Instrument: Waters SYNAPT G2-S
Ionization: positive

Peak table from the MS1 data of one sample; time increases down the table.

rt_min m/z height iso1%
7.34 195.137 3.0e2 -
7.40 271.188 1.9e3 -
7.40 407.203 4.3e2 -
7.48 149.024 6.6e2 -
7.48 220.113 4.0e2 -
7.48 275.162 4.0e2 -
7.54 449.248 2.0e3 -
7.54 115.964 1.5e3 -
7.54 334.236 1.1e3 -
7.54 323.184 9.1e2 -
7.54 537.302 8.1e2 -
7.54 497.267 3.4e2 -
7.62 293.207 1.4e3 -
7.62 433.181 6.5e2 -
7.62 487.231 5.4e2 -
7.67 100.957 1.6e3 -
7.67 300.326 1.5e3 -
7.67 317.136 1.1e3 -
7.67 226.158 2.9e2 -
7.73 288.921 4.6e2 -
7.73 277.180 4.4e2 -
7.73 100.510 3.6e2 -
7.73 359.221 2.6e2 -
7.81 259.167 1.2e3 -
7.81 293.172 1.0e3 -
7.81 357.203 6.3e2 -
7.81 311.184 3.2e2 -
7.81 207.110 2.8e2 -
7.81 349.179 2.6e2 -
7.81 174.090 2.5e2 -
7.87 239.162 2.0e3 -
7.87 336.251 1.1e3 -
7.87 265.177 4.1e2 -
7.87 101.958 2.9e2 -
7.87 251.200 2.4e2 -
7.95 385.177 1.6e3 26
7.95 285.203 1.3e3 -
7.95 126.960 4.3e2 -
7.95 305.210 4.2e2 -
7.95 381.226 3.7e2 -
7.95 195.122 3.1e2 -
7.95 133.975 2.5e2 -
7.95 663.329 2.1e2 -
7.95 281.172 1.9e2 -
8.01 253.140 1.4e3 -
8.01 471.235 1.2e3 -
8.01 141.984 1.1e3 -
8.01 437.348 4.5e2 -
8.01 165.991 3.8e2 -
8.01 140.993 3.4e2 -
8.01 283.225 3.1e2 -
8.01 488.277 2.5e2 -
8.01 331.187 1.9e2 -
8.08 351.213 1.7e3 -
8.08 291.193 4.4e2 -
8.14 133.064 1.0e3 -
8.14 286.310 9.3e2 -
8.14 249.183 8.6e2 -
8.14 156.042 4.3e2 -
8.14 317.132 3.8e2 -
8.14 337.235 3.1e2 -
8.14 100.015 2.3e2 -
8.20 325.199 1.7e3 -
8.20 339.250 7.8e2 -
8.20 395.240 7.2e2 -
8.20 278.903 2.9e2 -
8.20 317.205 2.3e2 -
8.20 132.056 2.3e2 -
8.20 399.176 1.4e2 -
8.28 279.156 2.9e2 -
8.28 466.300 2.3e2 -
8.28 175.132 1.9e2 -
8.34 321.204 1.3e3 -
8.34 329.207 4.7e2 -
8.34 488.283 3.6e2 -
8.34 339.214 3.2e2 -
8.34 510.262 3.1e2 -
8.41 124.965 9.5e2 -
8.41 185.117 4.5e2 -
8.47 263.198 1.4e3 -
8.47 293.210 8.3e2 -
8.47 383.309 6.6e2 -
8.47 102.954 3.8e2 -
8.47 441.295 2.5e2 -
8.55 105.034 8.5e2 -
8.55 104.071 3.5e2 -
8.55 136.112 2.3e2 -
8.61 313.234 1.9e3 -
8.61 277.177 1.0e3 -
8.67 623.377 2.1e3 -
8.67 517.332 1.6e3 -
8.67 793.468 1.5e3 -
8.67 219.174 9.0e2 -
8.67 429.238 3.2e2 -
8.75 535.325 1.2e3 -
8.75 383.182 5.6e2 -
8.75 177.113 3.7e2 -
8.81 277.214 1.3e3 -
8.81 319.224 5.1e2 -
8.81 317.137 2.9e2 -
8.89 349.235 1.2e3 -
8.89 526.838 8.0e2 -
8.89 311.125 3.3e2 -
8.94 283.224 2.2e3 -
8.94 327.250 1.9e3 -
8.94 321.240 9.8e2 -
8.94 226.159 9.1e2 -
8.94 385.178 8.4e2 -
8.94 295.186 5.3e2 -
8.94 429.316 5.2e2 -
8.94 174.090 4.7e2 -
9.02 291.230 2.0e3 -
9.02 345.237 1.4e3 -
9.02 550.430 1.2e3 52
9.02 504.324 7.0e2 -
9.02 300.885 5.8e2 -
9.02 322.866 4.2e2 -
9.08 363.249 1.4e3 -
9.08 293.206 4.0e2 -
9.14 350.265 1.3e3 -
9.14 399.214 6.8e2 -
9.14 343.222 6.1e2 -
9.14 663.458 3.8e2 -
9.14 310.836 3.1e2 -
9.22 301.075 1.6e3 -
9.22 443.333 1.6e3 26
9.22 305.244 1.5e3 27
9.22 677.479 9.0e2 -
9.22 487.359 8.2e2 -
9.22 220.112 7.3e2 -
9.22 307.224 7.3e2 -
9.22 536.163 7.3e2 42
9.22 271.186 6.2e2 -
9.22 242.847 5.5e2 -
9.22 456.838 4.7e2 -
9.22 351.254 3.8e2 -
9.22 259.149 3.4e2 -
9.22 231.119 3.2e2 -
9.28 199.181 9.4e2 -
9.28 317.133 6.8e2 -
9.28 374.302 6.4e2 -
9.28 258.279 4.8e2 -
9.28 488.362 4.4e2 -
9.28 290.075 3.9e2 -
9.28 149.082 3.6e2 -
9.28 151.097 3.6e2 -
9.28 841.727 3.6e2 -
9.28 317.208 3.5e2 -
9.28 235.168 3.0e2 -
9.28 375.215 2.9e2 -
9.28 290.157 2.3e2 -
9.28 514.793 2.0e2 -
9.36 236.167 7.8e2 -
9.36 407.275 7.4e2 -
9.36 207.111 6.1e2 -
9.36 332.330 5.6e2 -
9.36 200.863 5.3e2 -
9.36 362.301 4.9e2 -
9.36 338.108 4.5e2 -
9.36 164.931 3.3e2 -
9.36 518.339 3.0e2 -
9.36 308.206 2.8e2 -
9.36 167.118 2.6e2 -
9.36 184.980 2.4e2 -
9.36 182.895 2.1e2 -
9.36 614.819 2.0e2 -
9.41 187.126 1.0e3 -
9.41 501.374 7.0e2 -
9.41 702.860 5.8e2 -
9.41 224.030 5.6e2 -
9.41 359.206 4.8e2 -
9.41 138.055 4.7e2 -
9.41 592.811 4.6e2 -
9.41 273.095 4.6e2 -
9.41 114.091 4.5e2 -
9.41 313.162 4.2e2 -
9.41 373.220 3.9e2 -
9.41 217.081 3.8e2 -
9.41 150.091 3.1e2 -
9.41 405.260 3.0e2 -
9.41 660.795 2.9e2 -
9.41 231.084 2.8e2 -
9.41 289.177 2.7e2 -
9.49 427.244 2.2e3 -
9.49 373.234 2.1e3 -
9.49 327.230 1.7e3 -
9.49 257.136 1.3e3 -
9.49 261.131 1.1e3 -
9.49 128.954 1.0e3 -
9.49 135.003 9.3e2 -
9.49 320.863 8.9e2 -
9.49 114.066 7.9e2 -
9.49 329.230 5.8e2 -
9.49 319.260 5.8e2 -
9.49 294.938 5.7e2 -
9.49 350.254 5.4e2 -
9.49 702.864 5.3e2 -
9.49 388.851 4.3e2 -
9.49 302.080 4.2e2 -
9.49 279.157 4.2e2 -
